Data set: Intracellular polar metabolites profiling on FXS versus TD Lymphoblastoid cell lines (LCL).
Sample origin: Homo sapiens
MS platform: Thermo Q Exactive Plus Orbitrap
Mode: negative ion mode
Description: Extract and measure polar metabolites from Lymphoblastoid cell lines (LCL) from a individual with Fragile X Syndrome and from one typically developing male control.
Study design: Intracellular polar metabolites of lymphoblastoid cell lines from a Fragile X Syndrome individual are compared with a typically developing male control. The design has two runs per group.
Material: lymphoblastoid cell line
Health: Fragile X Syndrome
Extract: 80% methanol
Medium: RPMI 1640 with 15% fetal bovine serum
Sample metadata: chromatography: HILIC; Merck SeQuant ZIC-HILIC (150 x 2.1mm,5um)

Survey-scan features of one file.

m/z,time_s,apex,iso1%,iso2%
107.036,11,8.9e4,-,-
112.003,11,3.7e4,-,-
144.915,12,4.1e4,-,-
143.915,14,3.2e5,-,-
165.018,14,4.6e4,-,-
122.019,15,4.5e4,-,-
138.066,17,2.8e5,-,-
122.028,17,4.0e4,-,-
139.974,18,4.4e4,-,-
122.020,19,4.6e4,-,-
154.061,21,4.6e4,-,-
182.963,22,3.9e4,-,-
185.046,24,4.0e4,-,-
138.066,28,1.9e5,-,-
122.031,37,5.9e4,-,-
206.163,37,3.7e4,-,-
115.014,38,6.4e4,-,-
126.030,38,4.8e4,-,-
180.077,38,4.3e4,-,-
112.003,38,4.2e4,-,-
123.055,40,3.5e5,-,-
107.036,40,9.8e4,-,-
120.995,40,7.8e4,-,-
185.046,40,4.6e4,-,-
94.040,40,4.2e4,-,-
201.089,40,4.1e4,-,-
168.040,40,3.9e4,-,-
268.925,40,3.7e4,-,-
141.066,40,3.7e4,-,-
135.038,41,4.7e4,-,-
207.088,41,4.3e4,-,-
117.045,41,4.1e4,-,-
145.086,41,3.7e4,-,-
167.107,46,4.3e4,-,-
182.046,46,4.3e4,-,-
155.035,46,4.2e4,-,-
122.019,47,4.4e4,-,-
144.066,47,3.7e4,-,-
87.044,48,2.7e5,-,-
137.023,50,3.8e4,-,-
145.086,50,3.7e4,-,-
125.060,54,4.7e4,-,-
149.054,56,3.9e4,-,-
138.066,57,1.9e5,-,-
211.073,57,6.3e4,-,-
227.105,57,5.1e4,-,-
148.062,57,3.8e4,-,-
144.974,59,4.7e4,-,-
172.070,60,4.4e4,-,-
183.138,62,4.6e4,-,-
151.075,63,3.7e4,-,-
105.045,64,3.5e5,-,-
117.020,64,6.1e4,-,-
122.071,64,4.0e4,-,-
125.023,64,3.9e4,-,-
146.965,69,2.8e5,-,-
232.764,69,9.0e4,-,-
230.766,69,5.8e4,-,-
105.935,69,5.7e4,-,-
234.761,69,5.0e4,-,-
92.024,72,3.4e5,-,-
139.075,72,4.1e4,-,-
90.970,73,3.7e4,-,-
156.110,79,4.4e4,-,-
111.008,79,3.9e4,-,-
117.020,80,6.7e4,-,-
185.046,80,5.6e4,-,-
101.034,80,4.5e4,-,-
138.066,82,2.0e5,-,-
196.062,82,6.4e4,-,-
169.051,82,5.1e4,-,-
155.035,82,4.5e4,-,-
172.070,82,4.4e4,-,-
155.045,82,4.3e4,-,-
218.104,82,4.2e4,-,-
106.036,82,4.1e4,-,-
184.967,82,3.9e4,-,-
136.014,82,3.9e4,-,-
96.044,82,3.8e4,-,-
190.061,82,3.7e4,-,-
207.012,85,4.2e4,-,-
111.008,85,4.1e4,-,-
172.957,86,5.2e4,-,-
122.032,86,5.1e4,-,-
126.904,88,5.5e4,-,-
87.044,91,2.7e5,-,-
165.018,91,4.3e4,-,-
138.066,92,2.5e5,-,-
107.036,92,9.3e4,-,-
104.024,92,9.2e4,-,-
100.998,92,8.4e4,-,-
141.029,92,5.5e4,-,-
185.046,92,5.2e4,-,-
112.003,92,4.8e4,-,-
122.071,92,4.8e4,-,-
168.041,92,4.8e4,-,-
154.061,92,4.7e4,-,-
139.014,92,4.7e4,-,-
106.036,92,4.3e4,-,-
182.963,92,4.3e4,-,-
102.018,92,4.2e4,-,-
213.078,92,4.1e4,-,-
125.060,92,4.0e4,-,-
121.003,92,3.7e4,-,-
130.050,93,4.9e4,-,-
80.964,96,3.3e5,-,-
204.913,96,4.8e4,-,-
90.970,96,4.0e4,-,-
84.019,98,7.2e4,-,-
147.030,98,6.9e4,-,-
193.072,98,6.9e4,-,-
176.057,98,4.7e4,-,-
215.093,98,4.4e4,-,-
117.020,98,4.2e4,-,-
178.073,98,3.9e4,-,-
119.035,98,3.7e4,-,-
160.062,99,9.0e4,-,-
123.030,99,5.1e4,-,-
94.040,99,4.6e4,-,-
148.062,99,4.4e4,-,-
180.077,99,4.4e4,-,-
139.014,101,3.9e4,-,-
134.046,102,6.3e4,-,-
90.026,102,4.5e4,-,-
122.028,102,4.0e4,-,-
159.102,102,3.8e4,-,-
199.097,104,3.9e4,-,-
170.996,105,8.6e4,-,-
109.003,105,4.2e4,-,-
73.016,105,4.0e4,-,-
122.019,108,4.7e4,-,-
773.535,109,8.3e4,-,-
913.581,109,4.4e4,-,-
465.305,110,8.7e4,29,-
416.761,110,4.7e4,77,-
489.278,110,4.6e4,31,-
834.530,111,2.5e5,77,-
836.545,111,2.2e5,45,-
863.566,111,1.5e5,50,-
760.515,111,1.4e5,42,-
857.520,111,1.1e5,-,-
775.551,111,1.1e5,-,-
859.534,111,8.2e4,-,-
911.566,111,7.9e4,68,-
833.520,111,5.5e4,-,-
485.283,111,3.5e5,29,6
473.283,111,1.2e5,30,-
417.769,111,6.3e4,43,-
748.528,112,3.5e5,-,-
883.536,112,2.7e5,52,-
861.551,112,2.2e5,50,-
393.769,112,1.7e5,46,-
812.546,112,1.7e5,40,-
786.531,112,1.4e5,54,-
810.531,112,1.0e5,-,-
814.560,112,5.9e4,-,-
909.552,112,5.1e4,-,-
772.528,112,4.6e4,-,-
323.169,112,3.9e4,-,-
564.345,113,1.0e5,42,-
379.753,113,5.8e4,46,-
392.761,113,5.6e4,-,-
405.769,113,5.6e4,73,-
240.059,113,4.8e4,-,-
367.358,113,4.3e4,-,-
404.761,113,3.8e4,-,-
722.515,114,3.2e5,38,-
313.079,114,2.0e5,16,18
385.215,114,9.0e4,-,-
738.508,114,8.7e4,-,-
362.970,114,8.3e4,-,-
223.798,114,8.3e4,-,-
774.541,114,8.2e4,-,-
318.980,114,7.8e4,-,-
223.073,114,5.2e4,-,-
144.110,114,5.1e4,-,-
333.171,114,4.8e4,-,-
257.116,114,4.7e4,-,-
268.983,114,4.5e4,-,-
240.100,114,4.4e4,-,-
167.037,114,3.8e4,-,-
858.523,114,3.8e4,-,-
223.028,114,1.2e5,-,-
580.340,114,6.0e4,-,-
280.236,114,4.3e4,-,-
524.277,114,4.0e4,-,-
766.540,115,3.5e5,47,-
746.515,115,2.4e5,-,-
241.049,115,2.0e5,-,-
279.127,115,1.6e5,22,-
277.185,115,1.5e5,-,-
749.532,115,1.5e5,-,-
764.524,115,1.2e5,61,-
340.203,115,8.4e4,-,-
329.270,115,8.0e4,-,-
776.553,115,7.1e4,-,-
357.184,115,6.0e4,-,-
325.157,115,5.9e4,-,-
327.254,115,5.0e4,-,-
309.153,115,4.6e4,-,-
